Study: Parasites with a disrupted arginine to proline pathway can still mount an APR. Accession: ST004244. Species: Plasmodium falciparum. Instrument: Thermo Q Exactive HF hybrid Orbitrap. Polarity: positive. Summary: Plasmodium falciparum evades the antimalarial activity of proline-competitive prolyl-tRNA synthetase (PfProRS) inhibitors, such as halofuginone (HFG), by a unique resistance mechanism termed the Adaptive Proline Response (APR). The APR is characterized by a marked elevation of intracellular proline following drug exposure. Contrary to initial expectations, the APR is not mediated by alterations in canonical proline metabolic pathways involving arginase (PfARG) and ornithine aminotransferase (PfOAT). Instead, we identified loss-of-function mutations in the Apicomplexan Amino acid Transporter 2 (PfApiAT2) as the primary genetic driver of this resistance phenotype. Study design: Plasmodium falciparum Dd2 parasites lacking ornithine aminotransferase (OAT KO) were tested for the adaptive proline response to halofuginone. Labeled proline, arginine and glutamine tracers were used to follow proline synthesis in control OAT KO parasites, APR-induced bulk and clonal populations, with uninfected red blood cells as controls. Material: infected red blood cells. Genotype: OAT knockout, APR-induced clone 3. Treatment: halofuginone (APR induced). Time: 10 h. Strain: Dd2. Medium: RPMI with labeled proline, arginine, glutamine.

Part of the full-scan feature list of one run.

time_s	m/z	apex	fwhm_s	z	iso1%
448	160.968	7.9e5	8	-	-
448	90.730	6.7e5	8	-	-
448	107.728	5.0e5	8	-	-
448	296.943	4.7e5	7	-	-
448	237.075	4.4e5	5	-	-
449	703.364	1.6e6	3	-	-
449	669.371	7.0e5	5	-	-
449	124.724	4.2e5	7	-	-
449	668.869	2.8e6	6	-	-
449	737.358	1.5e6	5	2	45
449	704.867	8.0e5	7	-	-
449	70.540	6.9e5	7	-	-
449	107.727	6.6e5	8	-	-
449	78.094	6.3e5	7	-	-
449	70.541	4.2e5	7	-	-
449	78.095	3.7e5	7	-	-
450	226.971	5.8e5	3	-	-
450	226.958	2.9e6	7	-	-
450	226.931	7.0e5	1	-	-
450	226.934	5.4e5	3	-	-
450	362.915	5.2e5	3	-	-
451	74.096	8.7e5	4	-	-
451	226.971	5.3e5	2	-	-
451	226.963	3.9e5	1	-	-
452	158.961	5.5e5	3	-	-
452	226.960	1.8e6	7	-	-
453	102.128	7.8e5	3	-	-
453	216.923	1.3e6	15	-	-
453	420.884	3.8e5	4	-	-
454	158.960	4.3e5	4	-	-
454	74.096	2.5e6	3	-	-
454	196.170	1.6e6	4	-	-
454	100.076	1.8e6	3	-	-
454	158.027	1.1e6	3	-	-
456	126.137	3.2e6	1	-	-
456	158.027	1.4e6	2	1	7
456	196.170	1.9e6	2	-	-
456	118.123	7.6e5	2	1	8
457	118.123	7.3e5	6	1	9
457	238.087	5.2e5	4	-	-
457	80.948	3.8e5	8	-	-
457	74.096	3.4e6	1	-	-
457	306.075	2.3e6	4	1	9
458	158.027	1.3e6	3	-	-
458	141.000	4.7e5	8	-	-
458	80.131	2.9e6	4	1	6
458	102.128	9.8e5	7	-	-
458	100.076	2.3e6	5	-	-
458	186.912	2.0e6	5	-	-
458	504.867	1.4e6	4	-	-
458	458.861	1.1e6	5	1	7
458	594.836	9.3e5	3	1	8
458	662.823	7.0e5	2	-	-
458	730.811	4.0e5	3	1	16
459	436.879	2.5e6	6	-	-
459	390.874	1.6e6	7	1	4
459	526.849	1.2e6	3	-	-
459	572.854	4.1e5	3	-	-
459	368.892	2.0e6	8	1	5
459	194.115	1.1e6	2	-	-
459	144.982	5.1e5	7	-	-
459	278.922	1.2e6	9	-	-
459	578.820	7.6e5	6	1	6
459	328.852	3.7e5	5	-	-
460	646.807	4.6e5	6	-	-
460	442.845	2.6e6	7	1	3
460	100.076	2.3e6	2	-	-
460	510.833	1.4e6	7	1	4
460	494.817	9.1e5	7	-	-
460	516.799	7.2e5	7	-	-
460	584.786	6.3e5	6	-	-
460	288.860	3.7e5	6	-	-
460	306.870	3.1e6	7	-	-
460	196.170	2.1e6	1	1	19
460	124.938	1.8e6	3	-	-
460	244.896	9.2e5	7	-	-
460	420.863	5.0e5	6	-	-
461	196.170	2.3e6	3	-	-
461	330.894	6.6e5	7	-	-
461	404.847	2.9e6	6	-	-
461	426.829	1.6e6	7	-	-
461	524.806	7.8e5	5	-	-
461	183.975	5.2e5	6	-	-
462	141.000	4.6e5	5	-	-
462	124.938	1.8e6	3	-	-
462	194.115	1.8e6	3	-	-
462	502.824	1.0e6	5	-	-
462	102.128	9.6e5	6	-	-
462	546.788	6.3e5	5	-	-
462	130.159	6.2e5	17	-	-
462	140.068	5.6e5	7	-	-
462	124.087	7.7e5	11	-	-
462	240.925	7.2e5	7	-	-
462	448.811	5.3e5	7	-	-
462	301.075	4.9e5	7	1	28
462	144.952	3.8e5	8	-	-
463	144.982	7.2e5	4	-	-
463	100.076	2.4e6	3	-	-
463	108.084	6.4e5	1	-	-
464	194.115	1.4e6	4	-	-
464	124.087	7.8e5	2	-	-
464	106.086	5.9e5	5	-	-
465	236.071	8.5e5	6	-	-
465	104.071	6.7e5	2	-	-
465	141.000	5.3e5	3	-	-
465	100.076	2.3e6	1	-	-
465	152.048	6.3e5	2	-	-
465	288.022	4.2e5	2	-	-
465	198.185	3.1e6	20	-	-
465	108.084	1.8e6	2	-	-
465	124.938	1.2e6	4	-	-
465	90.073	4.7e5	3	-	-
465	144.982	6.6e5	2	-	-
466	216.085	8.6e5	21	-	-
466	158.027	1.5e6	5	-	-
467	144.982	7.2e5	3	1	7
467	158.027	9.2e5	2	-	-
467	126.137	5.0e5	7	-	-
467	141.000	4.0e5	2	-	-
468	338.860	8.7e5	7	-	-
468	102.128	8.5e5	3	-	-
468	452.853	4.2e5	6	-	-
468	368.850	4.1e5	7	-	-
468	316.878	1.6e6	7	-	-
468	278.880	1.3e6	8	-	-
468	174.938	1.2e6	2	-	-
468	300.862	1.0e6	7	-	-
468	197.041	9.2e5	2	-	-
468	390.832	5.5e5	5	-	-
468	219.023	4.5e5	3	-	-
468	322.844	4.1e5	7	-	-
468	192.024	3.8e5	3	-	-
469	158.027	1.2e6	2	-	-
469	148.060	9.9e5	4	1	6
469	153.077	3.0e6	3	-	-
469	100.076	2.4e6	6	-	-
469	174.938	1.5e6	1	1	3
469	190.912	1.3e6	2	-	-
469	270.873	8.2e5	7	-	-
469	446.887	7.4e5	7	-	-
469	213.015	5.2e5	3	-	-
469	384.866	5.1e5	7	-	-
469	135.067	5.0e5	2	-	-
469	118.065	4.8e5	19	-	-
469	378.900	1.0e6	7	1	7
470	106.951	2.0e6	5	-	-
470	310.912	9.2e5	7	1	6
470	197.041	8.4e5	3	-	-
470	198.876	6.1e5	2	-	-
470	248.891	2.8e6	7	1	2
470	394.874	1.0e6	4	1	6
470	182.902	6.3e5	7	-	-
470	316.836	5.5e5	5	-	-
470	468.827	4.0e5	5	-	-
470	286.847	3.9e5	4	-	-
470	274.873	2.0e6	3	1	4
470	190.912	1.9e6	3	-	-
470	174.896	1.7e6	4	-	-
470	264.865	1.6e6	4	-	-
470	174.938	1.5e6	2	-	-
470	332.852	1.2e6	4	-	-
470	212.852	1.1e6	4	-	-
470	326.886	9.4e5	5	1	4
470	206.886	7.7e5	4	-	-
470	462.861	6.7e5	4	1	9
470	244.923	5.7e5	7	-	-
470	348.826	5.7e5	3	-	-
470	354.834	5.6e5	5	-	-
470	294.854	4.8e5	5	-	-
470	342.860	4.4e5	4	-	-
470	156.042	3.9e5	13	-	-
470	124.087	8.0e5	4	-	-
470	400.839	5.2e5	5	-	-
470	144.982	5.1e5	2	-	-
470	280.839	3.8e5	4	-	-
471	478.835	4.5e5	3	-	-
471	104.107	2.3e6	2	-	-
471	410.847	5.2e5	4	-	-
471	141.000	4.6e5	5	-	-
471	252.045	4.6e5	6	-	-
472	616.298	4.8e5	5	1	32
472	104.107	3.5e6	3	1	6
472	532.337	1.3e6	5	-	-
472	100.076	2.3e6	1	-	-
473	158.964	1.8e6	4	-	-
473	124.087	8.3e5	3	-	-
473	150.112	7.8e5	2	1	8
473	511.359	1.3e6	4	-	-
473	141.959	8.1e5	4	-	-
473	188.068	5.3e5	4	-	-
474	172.094	6.4e5	1	1	8
474	118.065	4.5e5	1	-	-
474	141.000	4.4e5	1	-	-
475	100.076	2.5e6	3	-	-
475	164.128	4.6e5	3	-	-
475	172.094	6.8e5	3	-	-
475	255.097	5.9e5	4	1	10
475	130.159	6.0e5	4	-	-
476	124.087	8.1e5	2	-	-
476	158.964	1.5e6	2	-	-
476	262.907	1.1e6	7	-	-
476	144.982	7.6e5	3	-	-
477	141.000	5.6e5	3	-	-
477	90.977	3.2e6	1	-	-
477	141.959	9.9e5	2	-	-
477	102.128	8.4e5	7	-	-
477	122.925	9.7e5	2	-	-
477	144.982	8.7e5	2	-	-
478	90.977	3.3e6	5	-	-
478	118.086	3.8e5	2	-	-
479	199.189	4.4e5	3	-	-
479	141.959	1.6e6	1	-	-
480	196.170	2.4e6	4	-	-
480	182.985	1.5e6	3	-	-
480	118.065	4.6e5	1	-	-
480	141.959	2.3e6	3	-	-
480	187.225	1.3e6	1	-	-
480	210.089	6.2e5	19	-	-
480	184.986	3.8e5	3	-	-
480	156.042	3.8e5	4	-	-
481	158.027	1.5e6	6	-	-
481	216.085	9.3e5	15	-	-
481	141.000	5.0e5	3	-	-
481	118.065	4.6e5	2	-	-
481	100.076	2.7e6	3	-	-
481	141.000	4.7e5	2	-	-
482	144.982	1.1e6	4	-	-
482	124.087	9.1e5	6	-	-
482	130.159	7.2e5	11	-	-
482	118.086	4.6e5	1	-	-
482	164.930	3.2e6	3	-	-
482	182.985	2.4e6	2	-	-
482	239.106	1.0e6	1	-	-
482	348.070	6.3e5	7	-	-
482	172.133	4.3e5	3	-	-
482	90.091	4.1e5	2	-	-
483	120.102	3.8e5	2	-	-
483	100.076	2.6e6	3	-	-
483	141.959	2.4e6	2	-	-
483	158.922	5.4e5	6	-	-
483	90.091	4.5e5	3	-	-
484	158.027	1.3e6	2	-	-
484	118.065	5.1e5	3	-	-
484	197.173	3.9e5	9	-	-
484	120.102	5.0e5	3	1	7
485	100.076	2.7e6	1	-	-
485	196.170	2.7e6	3	-	-
485	124.087	9.7e5	4	-	-
485	102.128	8.6e5	7	-	-
485	141.959	2.4e6	1	-	-
485	90.977	1.6e6	2	-	-
485	279.059	7.7e5	1	-	-
486	284.163	1.9e6	3	-	-
486	241.109	1.5e6	4	-	-
486	240.103	1.3e6	4	-	-
486	351.057	1.1e6	5	1	13
486	132.066	6.1e5	4	-	-
486	403.028	5.5e5	4	-	-
486	131.118	4.2e5	5	-	-
486	242.105	8.0e5	4	-	-
486	293.025	6.0e5	3	-	-
486	97.969	5.2e5	2	-	-
486	172.956	4.1e5	2	-	-
486	144.982	9.9e5	3	-	-
487	521.168	3.1e6	3	1	18
487	515.160	1.7e6	3	-	-
487	737.284	1.5e6	3	1	30
487	158.027	1.5e6	4	-	-
487	543.151	1.5e6	3	1	17
487	559.124	1.4e6	3	1	19
487	537.142	8.5e5	4	1	19
487	262.087	5.5e5	4	-	-
487	141.000	5.3e5	10	-	-
487	159.969	4.6e5	2	-	-
487	240.106	1.3e6	4	-	-
487	301.041	8.5e5	6	1	13
487	759.266	7.6e5	3	1	37
487	575.098	5.4e5	4	1	23
487	262.084	4.5e5	4	1	18
487	90.977	1.4e6	3	-	-
487	302.114	5.6e5	4	-	-
488	133.061	6.3e5	5	-	-
489	100.076	2.7e6	1	-	-
489	239.100	8.2e5	1	-	-
489	194.115	7.0e5	9	-	-
489	288.289	6.1e5	119	-	-
489	141.959	3.5e6	1	-	-
489	144.982	1.2e6	3	-	-
489	146.980	5.5e5	20	-	-
489	118.086	5.4e5	8	-	-
489	172.133	5.1e5	7	-	-
490	118.065	5.0e5	6	-	-
490	100.076	2.7e6	3	-	-
491	90.977	1.1e6	3	-	-
491	124.087	1.8e6	4	-	-
491	130.159	6.1e5	2	-	-
492	164.930	1.3e6	2	-	-
492	172.133	5.0e5	6	-	-
492	100.076	2.6e6	1	-	-
492	194.115	5.6e5	4	-	-
492	152.093	3.9e5	1	-	-
493	102.128	9.0e5	4	-	-
493	118.065	5.2e5	3	-	-
493	142.948	2.2e6	3	-	-
493	130.159	6.5e5	2	-	-
494	199.189	5.4e5	6	-	-
494	247.158	4.3e5	4	-	-
494	135.067	5.1e5	1	-	-
494	147.076	4.8e5	2	-	-
494	100.076	2.8e6	3	-	-
494	158.027	1.6e6	4	-	-
494	152.093	1.2e6	2	-	-
495	164.930	9.1e5	4	-	-
495	102.128	8.6e5	2	-	-
495	141.959	2.8e6	2	1	4
495	182.985	2.8e6	1	1	5
495	118.086	5.9e5	5	-	-
495	159.969	4.3e5	2	-	-
496	116.071	1.2e6	1	-	-
496	102.128	8.9e5	2	-	-
496	141.000	4.9e5	2	-	-
496	187.225	1.3e6	1	-	-
496	216.085	1.0e6	9	-	-
496	90.977	7.4e5	2	-	-
497	100.076	2.6e6	2	-	-
497	118.086	6.1e5	2	-	-
497	172.133	5.2e5	3	-	-
497	187.225	1.4e6	3	-	-
497	130.159	7.2e5	7	-	-
497	195.088	5.5e5	28	-	-
497	125.090	6.8e5	2	1	4
497	197.173	3.9e5	9	-	-
498	117.068	2.3e6	2	1	5
498	206.140	4.7e5	4	-	-
498	203.139	5.0e5	2	1	14
498	116.071	3.3e6	2	1	6
498	100.076	2.8e6	1	-	-
498	187.225	1.2e6	1	-	-
498	194.116	4.6e5	1	-	-
498	164.930	8.8e5	1	-	-
498	247.172	5.8e5	10	-	-
499	100.076	2.8e6	2	-	-
499	187.225	1.4e6	3	-	-
499	164.930	8.0e5	3	-	-
499	203.139	7.0e5	2	1	10
499	192.123	5.9e5	4	-	-
499	182.985	3.3e6	1	-	-
499	118.065	5.4e5	6	-	-
499	206.140	5.3e5	7	-	-
500	158.027	1.6e6	4	-	-
500	118.086	6.2e5	3	-	-
500	141.000	5.7e5	3	-	-
500	116.071	2.1e6	2	-	-
500	159.969	6.4e5	1	-	-
500	97.969	4.8e5	2	-	-
501	354.096	4.2e5	4	-	-
501	158.027	1.4e6	2	-	-
501	164.930	7.8e5	1	-	-
502	130.159	6.8e5	1	-	-
502	248.164	2.0e6	11	-	-
502	142.948	1.4e6	4	-	-
502	195.088	4.8e5	5	-	-
502	141.000	5.7e5	3	-	-
503	158.027	1.5e6	2	-	-
503	100.076	2.9e6	4	-	-
503	146.980	8.8e5	1	-	-
503	159.969	6.6e5	2	-	-
503	97.969	3.8e5	2	-	-
503	144.982	2.0e6	3	-	-
503	102.128	9.6e5	3	-	-
503	130.159	7.0e5	2	-	-
503	104.107	6.9e5	1	-	-
504	104.107	2.4e6	1	-	-
504	187.225	1.4e6	2	-	-
504	164.930	6.3e5	1	-	-
505	141.000	4.6e5	2	-	-
505	247.159	4.1e5	3	-	-
505	196.170	3.0e6	26	-	-
505	142.948	1.3e6	4	-	-
505	190.107	8.1e5	3	1	10
505	118.086	6.5e5	2	-	-
505	100.076	3.0e6	4	1	6
505	172.133	6.0e5	6	-	-
505	118.065	5.3e5	1	-	-
505	164.930	6.3e5	13	-	-
505	186.981	3.9e5	7	-	-
506	180.990	4.6e5	2	1	7
506	172.956	3.9e5	2	-	-
506	102.128	1.0e6	4	-	-
506	113.964	4.9e5	2	-	-
506	138.995	4.1e5	2	1	7
507	158.027	1.5e6	3	-	-
507	146.980	1.2e6	3	-	-
507	159.969	1.1e6	2	1	3
507	97.969	6.6e5	2	-	-
507	139.963	4.5e5	2	-	-
507	287.888	5.7e5	2	-	-
507	130.159	7.1e5	3	-	-
508	194.115	5.9e5	5	-	-
508	90.977	4.9e5	4	-	-
